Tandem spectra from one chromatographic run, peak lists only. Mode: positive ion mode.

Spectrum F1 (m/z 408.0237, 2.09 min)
{"mzs": [161.958, 162.971, 179.970, 179.984, 207.966, 225.979, 290.985, 307.984, 308.991, 326.001],
 "intensities": [18, 28, 43, 23, 100, 51, 18, 52, 51, 22]}

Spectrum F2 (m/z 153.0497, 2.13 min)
{"mzs": [81.009, 110.034, 110.056, 111.036, 128.044, 136.014],
 "intensities": [5, 100, 4, 7, 9, 17]}

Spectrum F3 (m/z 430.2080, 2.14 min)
{"mzs": [92.053, 136.062, 137.068, 203.077, 248.100, 266.107, 266.121, 267.114, 348.072, 428.036],
 "intensities": [51, 100, 91, 26, 27, 48, 85, 38, 38, 32]}

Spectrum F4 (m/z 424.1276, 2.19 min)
{"mzs": [114.002, 156.013, 192.032, 214.016, 259.040, 260.022, 277.049, 295.059, 296.061, 349.068],
 "intensities": [12, 21, 62, 31, 66, 31, 33, 100, 12, 40]}

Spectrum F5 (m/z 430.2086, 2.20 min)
{"mzs": [84.046, 92.049, 121.078, 132.100, 136.066, 137.070, 138.073, 266.099, 266.114, 348.071],
 "intensities": [13, 17, 11, 16, 20, 30, 21, 16, 100, 20]}

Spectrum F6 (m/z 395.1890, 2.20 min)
{"mzs": [130.051, 152.068, 164.071, 216.084, 256.085, 311.122, 312.125, 359.146, 360.148, 377.154],
 "intensities": [27, 28, 22, 35, 23, 75, 23, 100, 30, 27]}

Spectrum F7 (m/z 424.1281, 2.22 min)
{"mzs": [114.001, 156.011, 192.033, 214.016, 259.039, 260.023, 277.049, 295.059, 296.062, 349.070],
 "intensities": [13, 17, 55, 26, 64, 32, 36, 100, 13, 44]}

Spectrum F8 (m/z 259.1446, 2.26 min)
{"mzs": [84.045, 84.081, 85.085, 114.055, 168.102, 195.113, 213.124, 214.126],
 "intensities": [3, 55, 4, 5, 5, 27, 100, 11]}

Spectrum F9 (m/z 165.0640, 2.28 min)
{"mzs": [77.041, 81.032, 91.053, 94.040, 95.048, 107.060, 119.041, 119.051, 119.068, 123.044],
 "intensities": [8, 8, 22, 26, 64, 13, 16, 35, 11, 100]}

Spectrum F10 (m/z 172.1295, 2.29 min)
{"mzs": [85.081, 108.048, 110.079, 112.087, 114.052, 136.111, 138.068, 146.930, 156.154, 172.133],
 "intensities": [26, 23, 23, 100, 29, 20, 22, 18, 17, 17]}

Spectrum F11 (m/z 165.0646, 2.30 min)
{"mzs": [91.054, 94.039, 95.049, 96.052, 109.063, 119.049, 120.064, 123.046, 124.049, 148.050],
 "intensities": [54, 6, 100, 8, 6, 55, 5, 98, 12, 4]}

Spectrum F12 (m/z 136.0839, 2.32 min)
{"mzs": [91.054, 92.057, 107.048, 107.060, 109.066, 118.065, 119.049],
 "intensities": [100, 7, 17, 3, 4, 6, 19]}

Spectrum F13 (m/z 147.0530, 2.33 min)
{"mzs": [75.023, 77.037, 84.046, 91.054, 91.062, 105.035, 118.044, 119.050, 119.074, 130.962],
 "intensities": [8, 8, 8, 98, 31, 8, 7, 100, 8, 9]}

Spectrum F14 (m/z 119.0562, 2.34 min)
{"mzs": [83.934, 89.040, 91.055, 92.062, 98.071, 99.027, 102.047, 103.055, 103.851, 117.055],
 "intensities": [6, 28, 100, 12, 4, 4, 4, 6, 4, 4]}

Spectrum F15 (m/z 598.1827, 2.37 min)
{"mzs": [182.082, 254.014, 254.044, 371.074, 372.076, 416.076, 417.076, 417.111, 418.079, 419.066],
 "intensities": [20, 21, 11, 13, 27, 19, 100, 17, 36, 21]}

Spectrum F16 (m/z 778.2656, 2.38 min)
{"mzs": [165.054, 182.081, 326.069, 372.079, 415.080, 417.075, 418.069, 597.141, 598.149, 599.145],
 "intensities": [12, 18, 16, 12, 14, 82, 24, 100, 42, 13]}

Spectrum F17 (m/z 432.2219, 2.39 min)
{"mzs": [84.045, 121.076, 165.055, 232.108, 233.091, 250.122, 250.149, 251.118, 346.140, 389.182],
 "intensities": [16, 59, 9, 46, 9, 100, 12, 21, 8, 12]}

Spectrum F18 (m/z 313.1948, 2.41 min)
{"mzs": [86.096, 91.054, 119.050, 123.044, 132.101, 136.075, 136.085, 147.042, 165.056, 182.081],
 "intensities": [17, 46, 30, 32, 20, 65, 16, 14, 78, 100]}

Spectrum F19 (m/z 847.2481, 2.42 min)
{"mzs": [182.082, 192.034, 259.040, 260.029, 277.050, 295.054, 349.068, 424.101, 424.144, 425.102],
 "intensities": [11, 12, 23, 8, 12, 24, 12, 100, 13, 29]}

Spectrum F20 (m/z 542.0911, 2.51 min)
{"mzs": [202.966, 220.985, 244.986, 256.984, 257.982, 257.993, 295.985, 334.010, 400.026, 430.034],
 "intensities": [51, 47, 60, 100, 54, 54, 54, 81, 57, 70]}

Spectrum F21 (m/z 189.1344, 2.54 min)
{"mzs": [82.066, 84.044, 102.057, 115.058, 120.964, 127.088, 130.050, 130.061, 172.097, 175.977],
 "intensities": [13, 100, 28, 10, 12, 10, 73, 13, 45, 10]}

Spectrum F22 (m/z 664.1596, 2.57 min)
{"mzs": [136.062, 245.080, 400.960, 405.004, 428.027, 524.052, 524.080, 534.287, 542.069, 588.051],
 "intensities": [100, 17, 14, 20, 23, 32, 17, 14, 62, 13]}

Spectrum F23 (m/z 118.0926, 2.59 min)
{"mzs": [85.944, 90.063, 92.051],
 "intensities": [59, 32, 100]}

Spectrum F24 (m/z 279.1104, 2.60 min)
{"mzs": [136.953, 149.024, 153.952, 176.984, 178.998, 194.996, 195.998, 202.997, 205.018, 219.057],
 "intensities": [33, 51, 18, 100, 23, 23, 18, 22, 19, 23]}

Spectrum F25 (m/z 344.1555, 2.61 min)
{"mzs": [123.045, 127.041, 152.042, 182.080, 182.089, 262.103, 280.118, 298.135, 308.109, 326.122],
 "intensities": [28, 17, 19, 28, 19, 19, 37, 22, 36, 100]}

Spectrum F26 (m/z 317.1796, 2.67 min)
{"mzs": [122.071, 143.079, 144.083, 171.090, 172.100, 173.107, 174.092, 272.142, 299.145, 301.140],
 "intensities": [17, 17, 33, 100, 84, 32, 25, 28, 21, 20]}

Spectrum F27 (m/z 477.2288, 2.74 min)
{"mzs": [84.045, 110.060, 130.051, 193.099, 222.077, 222.092, 223.079, 239.102, 239.140, 240.106],
 "intensities": [13, 41, 15, 5, 21, 5, 6, 100, 8, 19]}

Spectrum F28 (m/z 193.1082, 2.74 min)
{"mzs": [105.068, 107.049, 110.058, 117.040, 123.963, 131.053, 135.044, 135.061, 151.985, 188.925],
 "intensities": [31, 61, 23, 22, 20, 22, 100, 51, 20, 30]}

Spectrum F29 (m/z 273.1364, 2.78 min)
{"mzs": [110.080, 116.034, 157.106, 168.082, 170.078, 176.987, 214.071, 236.041, 238.179, 256.098],
 "intensities": [15, 53, 15, 18, 24, 18, 100, 15, 15, 21]}

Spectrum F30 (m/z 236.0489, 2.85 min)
{"mzs": [107.092, 125.004, 148.986, 150.062, 152.999, 153.956, 176.981, 177.000, 193.028, 220.055],
 "intensities": [24, 100, 28, 29, 42, 41, 95, 37, 67, 23]}
